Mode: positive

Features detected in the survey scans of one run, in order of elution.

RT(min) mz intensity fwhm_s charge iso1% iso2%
18.28 489.742 6.4e1 3 - - -
18.28 344.810 4.3e1 20 - - -
18.28 343.895 4.0e1 9 - - -
18.29 297.876 4.1e1 5 - - -
18.30 298.865 6.5e1 8 - - -
18.30 402.752 4.6e1 4 - - -
18.30 301.849 4.5e1 5 - - -
18.30 548.647 3.1e1 17 - - -
18.31 185.985 3.7e1 21 - - -
18.32 300.869 7.4e1 9 - - -
18.32 149.932 6.3e1 13 - - -
18.32 117.933 3.9e1 14 - - -
18.32 400.751 3.5e1 4 - - -
18.32 440.756 3.4e1 6 - - -
18.32 338.811 3.2e1 14 - - -
18.32 344.815 3.0e1 5 - - -
18.32 431.738 2.7e1 4 - - -
18.33 381.835 7.4e1 22 - - -
18.33 339.814 6.9e1 17 - - -
18.33 493.756 4.2e1 4 - - -
18.33 297.869 4.1e1 6 - - -
18.33 347.894 3.3e1 5 - - -
18.33 357.816 2.8e1 5 - - -
18.33 155.001 2.6e1 4 - - -
18.34 253.853 6.6e1 11 - - -
18.34 487.740 5.9e1 18 - - -
18.34 407.751 4.1e1 5 - - -
18.34 306.884 3.3e1 4 - - -
18.34 338.819 3.2e1 7 - - -
18.34 341.810 6.5e1 19 - - -
18.34 402.744 4.8e1 5 - - -
18.34 118.946 4.2e1 10 - - -
18.34 460.730 2.8e1 4 - - -
18.34 336.807 2.8e1 4 - - -
18.34 358.835 2.3e1 9 - - -
18.35 379.838 6.9e1 19 - - -
18.35 345.900 3.5e1 6 - - -
18.35 156.969 3.4e1 4 - - -
18.35 547.650 3.2e1 8 - - -
18.35 564.650 2.9e1 3 - - -
18.35 601.649 2.8e1 5 - - -
18.35 398.745 2.8e1 12 - - -
18.35 108.964 2.4e1 10 - - -
18.36 345.811 4.3e1 15 - - -
18.36 376.832 3.9e1 8 - - -
18.37 303.867 3.7e1 6 - - -
18.37 244.868 3.0e1 5 - - -
18.38 304.883 5.3e1 4 - - -
18.38 255.851 5.1e1 3 - - -
18.38 263.860 4.5e1 7 - - -
18.38 340.810 3.1e1 4 - - -
18.38 598.636 2.9e1 4 - - -
18.39 147.938 7.8e1 7 - - -
18.39 388.839 6.6e1 21 - - -
18.39 483.728 4.3e1 4 - - -
18.39 291.887 2.4e1 7 - - -
18.39 140.952 8.6e1 22 - - -
18.40 400.740 3.7e1 5 - - -
18.40 343.892 3.6e1 20 - - -
18.40 177.050 3.2e1 4 - - -
18.40 116.950 2.6e1 5 - - -
18.40 265.866 2.3e1 6 - - -
18.40 436.749 2.2e1 4 - - -
18.41 294.871 3.4e1 4 - - -
18.41 296.866 3.0e1 3 - - -
18.41 450.731 2.4e1 5 - - -
18.41 396.753 2.3e1 7 - - -
18.42 345.807 3.7e1 6 - - -
18.42 387.828 3.4e1 11 - - -
18.42 347.814 3.2e1 5 - - -
18.42 404.739 3.2e1 5 - - -
18.42 133.975 2.6e1 6 - - -
18.43 489.748 6.5e1 8 - - -
18.43 448.763 3.4e1 5 - - -
18.43 172.958 2.5e1 11 - - -
18.44 297.078 5.0e1 18 - - -
18.44 401.749 4.9e1 4 - - -
18.44 248.859 4.2e1 9 - - -
18.44 340.808 3.2e1 6 - - -
18.45 489.739 6.9e1 7 - - -
18.45 484.739 3.6e1 5 - - -
18.46 281.855 2.5e1 5 - - -
18.47 259.854 8.8e1 10 - - -
18.47 487.747 6.2e1 7 - - -
18.47 298.860 4.3e1 5 - - -
18.47 116.954 3.3e1 8 - - -
18.47 407.744 3.1e1 4 - - -
18.47 103.963 2.4e1 8 - - -
18.47 374.841 2.3e1 5 - - -
18.48 490.745 5.1e1 15 - - -
18.48 347.809 2.6e1 2 - - -
18.49 493.740 4.6e1 11 - - -
18.49 126.966 3.3e1 25 - - -
18.49 407.755 3.2e1 7 - - -
18.49 178.993 2.5e1 3 - - -
18.50 344.814 3.7e1 4 - - -
18.50 336.815 3.1e1 7 - - -
18.50 100.959 2.3e1 6 - - -
18.50 125.964 4.8e1 4 - - -
18.50 289.887 4.0e1 6 - - -
18.50 402.738 3.7e1 5 - - -
18.50 297.868 3.0e1 5 - - -
18.50 374.830 2.9e1 5 - - -
18.51 399.745 3.4e1 7 - - -
18.51 117.936 2.8e1 5 - - -
18.51 223.986 2.8e1 30 - - -
18.52 485.739 5.8e1 9 - - -
18.52 161.969 3.4e1 14 - - -
18.52 449.762 3.3e1 6 - - -
18.52 598.619 2.5e1 5 - - -
18.52 133.928 2.2e1 16 - - -
18.53 381.838 7.0e1 3 - - -
18.53 118.943 4.2e1 13 - - -
18.53 337.814 3.9e1 22 - - -
18.53 338.812 3.7e1 7 - - -
18.53 149.022 2.3e1 5 - - -
18.54 156.970 3.5e1 14 - - -
18.54 299.869 2.6e1 3 - - -
18.54 304.845 2.6e1 3 - - -
18.55 379.837 7.0e1 20 - - -
18.56 341.815 6.4e1 14 - - -
18.56 116.950 2.8e1 5 - - -
18.56 256.854 4.9e1 10 - - -
18.56 261.851 4.0e1 3 - - -
18.56 178.989 3.1e1 17 - - -
18.56 387.839 2.9e1 6 - - -
18.56 605.624 2.6e1 12 - - -
18.56 260.882 2.3e1 5 - - -
18.57 285.849 2.6e1 7 - - -
18.58 257.850 6.2e1 13 - - -
18.58 343.809 5.1e1 32 - - -
18.59 342.806 5.8e1 6 - - -
18.59 378.840 4.7e1 3 - - -
18.59 149.931 4.1e1 8 - - -
18.59 117.931 2.5e1 3 - - -
18.59 298.082 2.4e1 5 - - -
18.59 476.693 2.2e1 4 - - -
18.60 142.991 5.2e1 13 - - -
18.60 409.760 3.4e1 7 - - -
18.60 183.966 2.6e1 4 - - -
18.61 488.740 5.6e1 12 - - -
18.61 344.809 4.4e1 3 - - -
18.61 388.836 4.4e1 13 - - -
18.61 381.836 6.4e1 20 - - -
18.61 487.746 5.4e1 5 - - -
18.61 302.857 3.9e1 5 - - -
18.61 340.812 3.5e1 6 - - -
18.61 404.740 2.7e1 8 - - -
18.61 149.027 2.3e1 8 - - -
18.62 112.956 3.1e1 7 - - -
18.62 359.820 2.9e1 14 - - -
18.63 342.811 5.5e1 27 - - -
18.63 125.965 5.0e1 20 - - -
18.63 144.962 4.1e1 18 - - -
18.63 406.752 2.8e1 5 - - -
18.64 493.740 4.8e1 9 - - -
18.65 339.813 6.3e1 37 - - -
18.65 261.855 3.5e1 10 - - -
18.66 491.753 4.8e1 3 - - -
18.66 306.876 3.6e1 4 - - -
18.66 149.023 3.2e1 5 - - -
18.67 378.839 5.6e1 11 - - -
18.67 100.961 2.3e1 4 - - -
18.67 487.736 5.9e1 9 - - -
18.67 338.809 2.8e1 6 - - -
18.68 377.834 3.8e1 6 - - -
18.68 161.966 3.1e1 5 - - -
18.68 399.746 2.7e1 7 - - -
18.68 135.942 2.4e1 7 - - -
18.68 172.957 2.3e1 6 - - -
18.69 299.860 2.5e1 8 - - -
18.70 407.735 2.8e1 5 - - -
18.71 116.955 5.4e1 4 - - -
18.71 147.952 5.0e1 7 - - -
18.71 483.728 3.7e1 5 - - -
18.71 185.984 3.5e1 18 - - -
18.71 442.763 3.4e1 4 - - -
18.71 403.732 3.0e1 3 - - -
18.72 281.049 4.9e1 22 - - -
18.72 298.860 4.1e1 9 - - -
18.72 336.814 3.2e1 9 - - -
18.72 484.720 2.7e1 4 - - -
18.72 223.065 3.2e1 12 - - -
18.72 357.821 2.6e1 7 - - -
18.73 344.806 4.7e1 4 - - -
18.73 188.976 2.9e1 13 - - -
18.74 490.736 4.9e1 12 - - -
18.74 546.664 2.4e1 3 - - -
18.75 147.930 3.8e1 3 - - -
18.75 302.859 2.5e1 3 - - -
18.75 402.751 2.4e1 3 - - -
18.75 298.084 2.2e1 8 - - -
18.76 491.740 5.6e1 13 - - -
18.76 138.972 3.4e1 18 - - -
18.76 146.954 3.1e1 8 - - -
18.78 149.022 2.2e1 17 - - -
18.78 343.805 5.2e1 4 - - -
18.78 377.839 4.2e1 13 - - -
18.78 340.807 3.6e1 8 - - -
18.78 338.814 2.8e1 5 - - -
18.79 603.635 2.2e1 8 - - -
18.80 493.739 4.0e1 5 - - -
18.80 248.861 3.6e1 18 - - -
18.81 297.080 6.7e1 32 - - -
18.81 342.808 6.3e1 15 - - -
18.81 385.835 6.2e1 13 - - -
18.81 300.866 5.1e1 7 - - -
18.81 337.814 3.8e1 11 - - -
18.81 177.053 3.5e1 39 - - -
18.81 406.754 2.3e1 3 - - -
18.82 488.742 4.3e1 12 - - -
18.82 298.079 2.7e1 5 - - -
18.82 256.848 2.5e1 6 - - -
18.82 287.886 2.4e1 5 - - -
18.83 384.835 6.7e1 27 - - -
18.83 381.840 5.0e1 4 - - -
18.83 339.808 4.8e1 11 - - -
18.83 149.934 4.6e1 10 - - -
18.83 140.952 4.2e1 12 - - -
18.83 344.815 3.8e1 3 - - -
18.83 300.859 3.7e1 6 - - -
18.83 100.960 3.2e1 8 - - -
18.83 182.985 6.5e1 5 - - -
18.83 258.874 5.3e1 5 - - -
18.83 103.959 2.7e1 7 - - -
18.84 341.810 6.2e1 39 - - -
18.85 144.960 3.4e1 7 - - -
18.85 486.744 2.9e1 5 - - -
18.86 347.805 3.0e1 9 - - -
18.86 494.734 2.3e1 8 - - -
18.87 336.817 3.5e1 6 - - -
18.87 223.989 2.6e1 7 - - -
18.88 347.896 2.2e1 5 - - -
18.89 161.967 3.8e1 11 - - -
18.89 131.933 2.7e1 5 - - -
18.89 408.770 2.6e1 4 - - -
18.89 144.963 4.8e1 5 - - -
18.89 135.939 3.5e1 11 - - -
18.89 403.755 3.0e1 6 - - -
18.89 306.883 2.7e1 3 - - -
18.90 493.737 3.6e1 3 - - -
18.90 406.743 2.3e1 5 - - -
18.90 108.960 2.3e1 9 - - -
18.92 147.941 7.4e1 10 - - -
18.92 246.858 4.0e1 7 - - -
18.92 377.835 3.5e1 7 - - -
18.93 489.738 5.0e1 9 - - -
18.94 344.808 4.3e1 10 - - -
18.94 126.969 2.7e1 9 - - -
18.94 446.735 2.7e1 11 - - -
18.94 361.820 2.2e1 5 - - -
18.95 485.737 3.4e1 7 - - -
18.95 450.730 2.4e1 5 - - -
18.95 302.846 2.3e1 4 - - -
18.96 339.809 5.8e1 9 - - -
18.96 281.050 5.6e1 13 - - -
18.97 125.965 5.0e1 10 - - -
18.97 493.740 3.3e1 4 - - -
18.97 155.967 2.3e1 7 - - -
18.97 294.856 2.2e1 3 - - -
18.98 300.859 3.9e1 3 - - -
18.98 346.800 2.5e1 6 - - -
18.99 483.728 3.0e1 4 - - -
18.99 360.824 2.4e1 9 - - -
18.99 163.966 2.4e1 4 - - -
18.99 387.836 2.2e1 6 - - -
18.99 343.808 5.5e1 12 - - -
18.99 337.814 3.3e1 4 - - -
19.00 347.901 2.2e1 7 - - -
19.01 185.984 4.2e1 19 - - -
19.01 489.738 4.1e1 11 - - -
19.01 178.989 3.6e1 15 - - -
19.01 248.860 2.7e1 6 - - -
19.01 289.887 2.4e1 6 - - -
19.02 147.943 7.6e1 8 - - -
19.02 223.062 3.8e1 12 - - -
19.02 378.831 3.8e1 5 - - -
19.02 298.858 2.9e1 5 - - -
19.02 377.829 2.7e1 3 - - -
19.02 301.848 2.4e1 5 - - -
19.04 338.809 3.1e1 7 - - -
19.04 401.749 2.6e1 4 - - -
19.05 382.840 6.1e1 2 - - -
19.05 146.951 4.5e1 12 - - -
19.05 487.746 3.5e1 6 - - -
19.05 117.983 2.2e1 3 - - -
19.06 117.960 4.0e1 14 - - -
19.06 131.927 2.2e1 7 - - -
19.07 183.965 2.5e1 4 - - -
19.09 343.808 5.5e1 5 - - -
19.09 381.840 4.6e1 7 - - -
19.09 378.841 3.6e1 4 - - -
19.09 100.961 2.4e1 4 - - -
19.11 117.935 4.2e1 31 - - -
19.11 491.734 4.2e1 4 - - -
19.13 342.812 5.5e1 14 - - -
19.13 383.830 5.3e1 8 - - -
19.14 361.827 2.6e1 5 - - -
19.15 135.944 3.0e1 8 - - -
19.16 300.862 3.5e1 8 - - -
19.16 340.808 3.3e1 7 - - -
19.16 161.971 3.0e1 5 - - -
19.16 347.810 3.0e1 6 - - -
19.16 484.743 2.3e1 7 - - -
19.17 142.959 6.8e1 23 - - -
19.17 379.837 3.8e1 6 - - -
19.17 306.888 2.3e1 4 - - -
19.17 126.963 2.2e1 4 - - -
19.18 385.838 5.3e1 9 - - -
19.18 378.835 3.5e1 10 - - -
19.18 486.736 2.8e1 3 - - -
19.19 382.835 6.6e1 20 - - -
19.19 388.834 3.6e1 17 - - -
19.19 347.801 2.8e1 4 - - -
19.19 246.856 2.4e1 6 - - -
19.20 487.738 3.3e1 3 - - -
19.20 291.875 2.3e1 4 - - -
19.21 149.935 4.7e1 10 - - -
19.21 298.854 3.0e1 4 - - -
19.23 188.974 3.4e1 5 - - -
19.23 138.967 2.9e1 5 - - -
19.23 377.833 2.4e1 4 - - -
19.24 300.858 3.5e1 6 - - -
19.25 297.076 7.2e1 4 - - -
19.25 118.943 4.4e1 19 - - -
19.25 336.815 3.2e1 8 - - -
19.25 259.850 2.9e1 9 - - -
19.25 488.742 2.6e1 6 - - -
19.26 381.832 4.6e1 3 - - -
19.26 100.962 3.5e1 7 - - -
19.26 379.834 3.3e1 5 - - -
19.26 156.971 2.5e1 6 - - -
19.27 342.808 3.9e1 7 - - -
19.27 388.839 3.5e1 5 - - -
19.27 144.987 2.3e1 14 - - -
19.27 146.954 3.2e1 5 - - -
19.28 144.961 3.4e1 22 - - -
19.28 102.966 2.2e1 3 - - -
19.29 258.873 3.6e1 7 - - -
19.29 185.985 3.4e1 10 - - -
19.29 357.823 2.6e1 7 - - -
19.30 385.840 5.3e1 10 - - -
19.32 281.047 6.0e1 19 - - -
19.32 384.833 5.6e1 6 - - -
19.32 298.846 3.4e1 5 - - -
19.32 338.815 2.6e1 12 - - -
19.32 302.846 2.3e1 4 - - -
19.33 381.831 3.9e1 8 - - -
19.33 117.979 3.9e1 15 - - -
19.33 149.023 2.8e1 7 - - -
19.34 385.831 4.8e1 14 - - -
19.34 223.060 3.5e1 7 - - -
19.34 223.984 2.2e1 8 - - -
19.35 100.956 3.1e1 8 - - -
19.36 140.952 4.7e1 30 - - -
19.36 489.742 4.3e1 6 - - -
19.36 345.811 4.0e1 5 - - -
19.36 118.948 3.8e1 6 - - -
19.36 183.962 3.0e1 13 - - -
19.36 405.743 2.4e1 10 - - -
19.36 146.958 2.3e1 4 - - -
19.38 383.835 5.7e1 13 - - -
19.38 126.968 2.8e1 4 - - -
19.38 131.927 2.3e1 10 - - -
19.39 195.911 2.2e1 9 - - -
19.40 489.753 4.2e1 6 - - -
19.40 378.835 3.7e1 6 - - -
19.42 408.759 2.4e1 5 - - -
19.43 159.962 3.7e1 3 - - -
19.43 177.052 3.4e1 26 - - -
19.43 178.987 2.6e1 5 - - -
19.43 258.885 2.4e1 5 - - -
19.44 138.970 3.0e1 13 - - -
19.44 302.852 2.9e1 4 - - -
